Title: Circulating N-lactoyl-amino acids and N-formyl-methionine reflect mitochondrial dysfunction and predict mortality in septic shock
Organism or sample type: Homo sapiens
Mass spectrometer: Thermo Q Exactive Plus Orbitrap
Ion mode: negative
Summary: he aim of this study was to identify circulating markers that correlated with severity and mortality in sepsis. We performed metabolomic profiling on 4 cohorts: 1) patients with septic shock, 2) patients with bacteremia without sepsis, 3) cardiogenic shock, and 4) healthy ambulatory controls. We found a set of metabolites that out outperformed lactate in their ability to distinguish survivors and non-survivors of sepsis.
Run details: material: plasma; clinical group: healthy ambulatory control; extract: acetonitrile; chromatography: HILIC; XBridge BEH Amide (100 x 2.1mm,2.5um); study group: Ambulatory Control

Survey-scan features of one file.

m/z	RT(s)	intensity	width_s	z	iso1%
102.028	378	8.7e4	6	-	-
102.064	378	7.3e4	22	-	-
100.986	379	6.8e5	7	-	-
671.077	379	2.6e5	5	1	52
621.037	379	2.4e5	5	1	28
255.233	379	2.4e5	254	-	-
164.978	379	2.0e5	13	-	-
373.126	379	1.5e5	5	-	-
395.056	379	1.5e5	5	-	-
539.034	379	1.4e5	6	-	-
121.045	379	1.3e5	4	-	-
283.030	379	1.3e5	6	-	-
80.012	379	1.2e5	13	-	-
457.031	379	1.2e5	5	-	-
357.030	379	1.0e5	5	-	-
348.999	379	1.0e5	6	-	-
98.949	379	5.5e4	21	-	-
649.095	381	4.0e5	5	-	-
627.113	381	3.4e5	5	-	-
693.059	381	2.5e5	5	-	-
117.017	381	1.8e5	8	-	-
201.026	381	1.7e5	7	-	-
137.036	381	1.6e5	8	-	-
351.009	381	1.6e5	6	-	-
431.023	381	1.4e5	6	-	-
293.176	381	1.1e5	7	-	-
261.073	381	9.7e4	7	-	-
164.012	381	9.5e4	7	-	-
78.265	381	8.2e4	5	-	-
152.047	381	8.0e4	13	-	-
238.084	381	6.8e4	6	-	-
231.022	381	4.9e4	12	-	-
391.002	381	4.2e4	6	-	-
147.030	382	3.1e5	8	-	-
182.989	382	8.9e4	13	-	-
227.087	382	8.6e4	23	-	-
247.094	382	6.6e4	6	-	-
167.044	382	5.6e4	12	-	-
157.994	382	4.7e4	21	-	-
141.074	383	1.2e5	15	-	-
92.026	383	8.0e4	22	-	-
396.115	383	6.8e4	5	-	-
126.905	383	6.6e4	21	-	-
129.092	383	6.2e4	21	-	-
114.933	383	5.7e4	6	-	-
239.040	383	4.3e4	11	-	-
114.980	384	5.4e4	17	-	-
162.960	384	5.4e4	11	-	-
134.919	384	5.3e4	4	-	-
199.171	384	3.9e4	21	-	-
119.035	385	4.6e5	28	-	-
233.078	387	7.4e5	10	1	10
215.068	387	6.1e5	9	1	8
255.060	387	2.4e5	7	-	-
389.126	387	1.6e5	12	-	-
508.219	387	1.5e5	11	-	-
270.943	387	1.3e5	15	-	-
255.048	387	1.3e5	10	-	-
310.935	387	5.8e4	11	-	-
541.199	387	5.2e4	7	-	-
353.150	388	5.3e5	12	-	-
185.076	388	4.7e5	12	-	-
229.094	388	2.1e5	12	-	-
413.171	388	1.8e5	11	-	-
285.990	388	1.5e5	10	-	-
352.946	388	1.2e5	13	-	-
277.042	388	1.0e5	6	-	-
352.146	388	8.7e4	7	-	-
335.139	388	8.6e4	10	-	-
171.041	388	8.4e4	9	-	-
262.955	388	8.4e4	13	-	-
146.966	388	6.5e4	9	-	-
392.939	388	6.3e4	12	-	-
474.941	388	6.0e4	11	-	-
391.123	388	5.9e4	10	-	-
220.945	388	5.9e4	14	-	-
359.045	388	5.6e4	5	-	-
325.114	388	5.3e4	5	-	-
302.948	388	4.6e4	8	-	-
499.219	388	4.3e4	9	-	-
96.960	389	8.2e5	5	-	-
92.035	389	7.5e5	28	-	-
416.145	389	3.9e5	10	-	-
435.153	389	7.3e4	10	-	-
151.026	389	6.0e4	7	-	-
415.142	389	5.6e4	6	-	-
344.958	389	4.1e4	11	-	-
384.951	389	4.1e4	6	-	-
344.006	390	2.5e5	7	-	-
91.030	390	1.9e5	6	-	-
318.020	390	9.3e4	10	-	-
90.010	390	6.2e4	21	-	-
102.038	390	4.7e4	20	-	-
118.918	390	4.6e4	16	-	-
365.988	390	3.9e4	9	-	-
165.005	390	3.6e4	15	-	-
134.018	392	4.7e5	11	-	-
274.105	392	3.7e5	6	1	11
282.949	392	3.7e5	9	-	-
135.027	392	2.7e5	11	-	-
342.998	392	1.8e5	5	-	-
79.957	392	1.2e5	5	-	-
135.019	392	9.8e4	10	-	-
248.974	392	9.7e4	22	-	-
145.014	392	8.7e4	11	-	-
298.034	392	8.5e4	9	-	-
133.009	392	8.2e4	9	-	-
133.020	392	7.5e4	9	-	-
306.910	392	6.7e4	7	-	-
166.014	392	6.2e4	11	-	-
100.004	392	5.6e4	17	-	-
133.065	392	5.0e4	9	-	-
506.882	392	4.4e4	6	-	-
224.906	392	4.0e4	7	-	-
178.963	393	6.5e5	6	-	-
238.892	393	6.3e5	6	-	-
97.960	393	5.4e5	6	-	-
336.859	393	5.4e5	6	-	-
88.988	393	4.5e5	6	-	-
456.809	393	3.0e5	4	-	-
358.841	393	2.8e5	5	-	-
342.877	393	2.5e5	7	-	-
120.938	393	1.2e5	6	-	-
114.933	393	1.2e5	6	-	-
411.021	393	1.1e5	6	-	-
424.880	393	9.5e4	7	-	-
134.916	393	9.4e4	7	-	-
451.117	393	8.7e4	5	-	-
331.839	393	8.0e4	5	-	-
522.755	393	7.8e4	5	-	-
136.953	393	7.5e4	6	-	-
180.943	393	6.2e4	6	-	-
143.916	393	6.0e4	10	-	-
240.887	393	5.6e4	5	-	-
95.952	393	5.6e4	5	-	-
298.922	393	5.5e4	7	-	-
433.002	393	5.4e4	7	-	-
396.797	393	5.3e4	5	-	-
116.983	393	4.1e4	7	-	-
260.874	394	6.0e5	7	-	-
190.036	394	3.5e5	6	-	-
240.938	394	2.3e5	9	-	-
218.905	394	2.3e5	5	-	-
402.805	394	2.1e5	5	-	-
380.823	394	2.1e5	6	-	-
478.791	394	1.5e5	5	-	-
544.736	394	1.3e5	5	-	-
373.010	394	1.2e5	9	-	-
232.884	394	1.1e5	5	-	-
484.808	394	1.1e5	6	-	-
122.024	394	1.1e5	40	-	-
174.013	394	9.7e4	9	-	-
254.866	394	7.7e4	5	-	-
276.848	394	7.5e4	6	-	-
142.051	394	6.7e4	12	-	-
382.869	394	6.6e4	7	-	-
202.941	394	6.0e4	7	-	-
105.047	394	5.8e4	18	-	-
418.779	394	5.3e4	5	-	-
560.710	394	5.0e4	5	-	-
374.815	394	4.8e4	5	-	-
148.041	394	4.2e4	17	-	-
272.884	394	4.2e4	14	-	-
288.950	394	4.0e4	5	-	-
464.872	394	3.8e4	7	-	-
93.010	395	1.2e5	24	-	-
112.041	395	6.1e4	18	-	-
358.851	395	4.5e4	6	-	-
134.895	395	4.0e4	10	-	-
116.929	397	7.4e5	21	-	-
172.958	397	6.1e5	5	-	-
194.906	397	5.6e5	5	-	-
308.099	397	2.4e5	5	-	-
107.046	397	1.8e5	5	-	-
104.036	397	1.6e5	5	-	-
322.941	397	1.4e5	9	-	-
193.036	397	9.8e4	6	-	-
117.929	397	9.6e4	6	-	-
195.906	397	8.2e4	11	-	-
236.953	397	3.8e4	12	-	-
195.051	398	5.2e5	6	-	-
165.041	398	2.3e5	6	-	-
155.046	398	1.3e5	4	-	-
147.041	398	4.7e4	11	-	-
156.013	399	9.9e4	24	-	-
96.970	399	7.6e4	7	-	-
935.194	400	1.6e5	12	-	-
351.050	401	4.0e5	10	-	-
86.025	401	3.4e5	5	-	-
347.004	401	3.1e5	21	-	-
87.032	401	1.4e5	6	-	-
74.025	401	1.3e5	30	-	-
100.041	401	9.9e4	8	-	-
143.083	403	7.8e5	8	-	-
643.104	403	7.7e5	10	1	36
187.072	403	7.4e5	8	-	-
159.114	403	7.1e5	7	-	-
145.540	403	6.1e5	6	-	-
157.098	403	4.8e5	6	-	-
292.101	403	4.8e5	7	-	-
